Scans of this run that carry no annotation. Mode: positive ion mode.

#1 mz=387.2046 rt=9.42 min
strong (>30%): 385.258 387.200
medium (5-30%): 80.949 82.945 90.976 95.040 131.058 138.053 148.051 154.191 165.051 168.035 173.075 184.888 191.024 197.080 213.982 220.864 252.880 255.089 255.112 256.120 271.172 281.921 283.154 284.155 298.037 299.159 320.867 341.199 342.194 371.227 380.098 383.694 385.186 385.302

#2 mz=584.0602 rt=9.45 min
strong (>30%): 582.365
medium (5-30%): 87.043 90.975 97.068 145.081 166.174 172.026 184.893 195.975 197.114 214.946 226.944 235.117 235.168 246.981 253.134 255.053 256.129 265.255 282.273 297.130 299.156 317.873 320.862 331.953 348.971 357.116 368.949 369.966 378.873 381.178 467.924 471.102 559.863 581.288 584.059

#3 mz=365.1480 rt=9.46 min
strong (>30%): 158.963 226.954
medium (5-30%): 80.944 90.976 123.046 148.009 152.966 168.035 170.031 178.095 184.890 186.985 197.078 209.080 209.117 214.121 224.014 226.927 227.957 230.988 233.072 233.162 234.016 245.106 251.102 271.178 287.212 287.239 311.141 322.099 324.190 348.160 363.198 363.246

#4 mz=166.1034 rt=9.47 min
strong (>30%): 124.086
medium (5-30%): 84.045 125.088
weak (<5%): 81.039 107.062 148.094

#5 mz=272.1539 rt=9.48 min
strong (>30%): 230.140 272.154
medium (5-30%): 125.072 132.979 136.998 148.090 149.068 150.087 167.045 184.103 190.901 204.980 205.060 215.089 217.201 224.122 229.110 231.126 240.234 270.233 270.277
weak (<5%): 135.003 213.111

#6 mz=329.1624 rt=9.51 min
strong (>30%): 90.977 191.016 207.123 327.152
medium (5-30%): 83.084 87.976 94.038 123.044 124.089 125.027 128.951 148.007 148.092 152.963 158.962 159.970 169.074 170.026 179.074 181.088 183.060 189.029 190.900 190.946 192.952 194.040 196.087 197.066 209.075 254.177 255.102 259.069 261.073 269.101 327.082 327.252

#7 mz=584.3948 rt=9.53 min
strong (>30%): 399.932 582.363 582.854 584.401
medium (5-30%): 99.080 147.013 148.088 152.967 157.124 158.963 181.060 195.976 219.977 235.974 253.935 263.957 264.174 271.118 276.025 283.108 303.946 311.016 317.884 323.003 331.956 337.110 339.163 368.960 383.009 445.231 459.013 494.896 535.904 550.331 559.870 581.286

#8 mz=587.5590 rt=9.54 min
strong (>30%): 80.948 87.042 152.966 168.021 190.022 190.902 195.956 195.980 206.150 213.968 218.915 235.964 256.138 260.938 264.178 276.035 280.827 295.148 295.904 321.900 337.100 362.921 367.818 370.969 379.173 386.963 387.025 443.150 447.122 474.324 494.924 528.378 584.063 584.405 584.736 585.295

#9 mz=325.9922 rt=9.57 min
strong (>30%): 90.976 158.965
medium (5-30%): 90.955 91.977 104.968 120.990 137.057 150.054 171.994 175.099 179.140 190.021 195.972 197.074 208.921 213.985 256.895 258.020 324.351
weak (<5%): 148.009 189.048 191.014 236.055 270.139

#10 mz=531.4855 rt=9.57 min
strong (>30%): 226.954 531.488
medium (5-30%): 87.977 90.975 158.966 195.972 212.999 226.929 232.876 235.961 263.957 276.200 285.153 319.039 327.002 394.924 416.065 424.987 436.938 437.972 460.219 486.435
weak (<5%): 104.010 135.004 155.968 170.027 184.901 190.908 201.164 311.157 339.184 342.010 399.896 467.081 471.283 529.394

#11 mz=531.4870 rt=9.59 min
strong (>30%): 531.487
medium (5-30%): 90.975 158.963 226.952
weak (<5%): 101.072 147.016 166.094 170.029 177.111 186.086 198.024 213.973 216.931 227.244 254.981 255.927 259.011 267.030 274.943 280.993 287.036 300.961 317.880 319.134 320.058 326.986 333.949 336.075 362.969 368.958 369.968 407.207 436.928 487.004 529.208 529.425

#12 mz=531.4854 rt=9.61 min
strong (>30%): 531.488
medium (5-30%): 226.951
weak (<5%): 87.977 90.976 101.069 135.078 158.968 170.030 184.892 216.922 220.958 234.019 235.970 237.149 243.943 256.959 265.900 300.875 315.964 316.037 328.379 329.032 384.146 386.944 395.100 436.756 436.915 436.949 449.196 463.309 467.218 515.441 529.270 529.327 529.374 529.421

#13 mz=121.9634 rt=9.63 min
strong (>30%): 80.048 82.065

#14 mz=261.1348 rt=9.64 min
strong (>30%): 90.975 118.976 158.962 191.020 219.121
medium (5-30%): 91.980 121.984 126.029 133.083 139.113 148.000 149.063 199.111 217.109 259.221 259.271

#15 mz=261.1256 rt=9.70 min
strong (>30%): 90.977 126.026 158.964 214.019
medium (5-30%): 92.979 100.074 106.952 108.988 116.976 147.117 160.082 161.077 183.101 217.069 217.159 242.109

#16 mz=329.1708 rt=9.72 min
strong (>30%): 90.976 190.905
medium (5-30%): 87.981 91.980 105.004 123.041 124.087 148.010 149.064 158.963 165.119 169.032 169.088 173.101 173.992 199.988 207.123 213.977 214.167 227.152 255.115 256.151 257.110 263.959 264.969 268.124 270.267 283.144 284.156 327.212 327.251

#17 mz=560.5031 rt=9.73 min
strong (>30%): 515.324 560.510
medium (5-30%): 90.977 123.082 152.002 158.963 171.984 206.142 226.949 233.008 235.134 240.020 241.993 246.235 283.975 317.825 325.035 326.051 326.873 327.110 347.274 348.933 357.142 361.221 368.011 378.139 457.282 469.894 496.254 522.622 550.822 556.944 557.217 558.306 558.367 558.402

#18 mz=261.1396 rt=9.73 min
strong (>30%): 90.976 125.069 126.027 133.979 149.058 204.062 217.162
medium (5-30%): 220.073 225.115

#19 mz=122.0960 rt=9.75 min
strong (>30%): 78.031 122.096

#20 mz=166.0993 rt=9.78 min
strong (>30%): 124.087 166.098
medium (5-30%): 125.076 148.088
weak (<5%): 81.041 84.030 84.046 109.075 120.080 123.080 124.961 131.057 147.094 150.098 151.013

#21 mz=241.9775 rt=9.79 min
strong (>30%): 85.100 87.976 119.065 126.029 146.103 161.086 172.971 177.012 184.070 195.944 213.983 224.120 240.130
medium (5-30%): 90.975

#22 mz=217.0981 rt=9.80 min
strong (>30%): 80.947 82.946 90.973
medium (5-30%): 121.101 129.998 143.059 149.107 156.058 176.120 188.974

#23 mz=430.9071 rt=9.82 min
strong (>30%): 226.952 428.304 429.285
medium (5-30%): 90.977 158.965 194.872 251.238 260.959 294.882 294.984 295.905
weak (<5%): 116.108 159.968 177.913 225.008 225.153 226.897 231.028 248.978 265.108 276.041 295.181 301.949 311.090 311.150 317.883 317.965 330.152 356.884 360.219 362.930 364.009 383.008 389.223 403.168 429.070

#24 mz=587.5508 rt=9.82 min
strong (>30%): 587.550
medium (5-30%): 90.976 101.071 131.008 144.114 158.964 177.017 195.969 218.912 228.958 233.890 234.224 235.968 236.109 236.165 282.948 297.094 314.987 338.126 347.149 349.008 351.253 362.237 399.929 411.976 420.992 423.993 426.910 436.926 475.385 489.966 494.893 496.891 542.193 585.429 585.897

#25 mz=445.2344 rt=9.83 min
strong (>30%): 331.945 443.336
medium (5-30%): 87.974 107.087 123.084 126.086 148.006 148.048 158.959 172.056 176.071 179.070 181.084 183.066 187.039 190.019 199.010 207.023 208.883 213.038 213.979 225.085 226.918 226.951 236.983 237.128 243.949 253.142 263.964 308.914 317.112 341.202 376.945 399.935 400.888 443.227

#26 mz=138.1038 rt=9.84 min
strong (>30%): 138.102
medium (5-30%): 74.934 119.058

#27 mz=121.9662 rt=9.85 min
strong (>30%): 121.965
medium (5-30%): 80.938 83.059 95.045

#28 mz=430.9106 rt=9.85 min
strong (>30%): 158.964 226.955 429.287
medium (5-30%): 90.975 118.124 147.027 226.911 227.958 294.944 427.409 428.158 428.304
weak (<5%): 80.948 104.009 123.129 159.969 162.991 184.898 205.038 216.101 218.077 226.008 227.790 261.964 263.968 263.989 315.119 316.960 345.161 348.267 357.114 365.055 394.277 410.093 414.877 429.184

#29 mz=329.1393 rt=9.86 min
strong (>30%): 90.977
medium (5-30%): 80.023 101.074 107.973 124.087 137.057 149.060 149.086 155.069 158.830 158.965 160.966 165.113 183.057 190.971 191.911 192.017 203.054 207.123 224.967 240.969 242.168 263.956 283.151 310.132 310.311 327.251 327.378

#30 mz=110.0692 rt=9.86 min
strong (>30%): 110.072
medium (5-30%): 94.054 97.009 106.016

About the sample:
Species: Homo sapiens
Mass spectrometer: impact
Clinical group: healthy
Method: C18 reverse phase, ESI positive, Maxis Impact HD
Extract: ethanol-water (9:1)
Time: day 6
Material: feces
Title: Malawi Legume Study
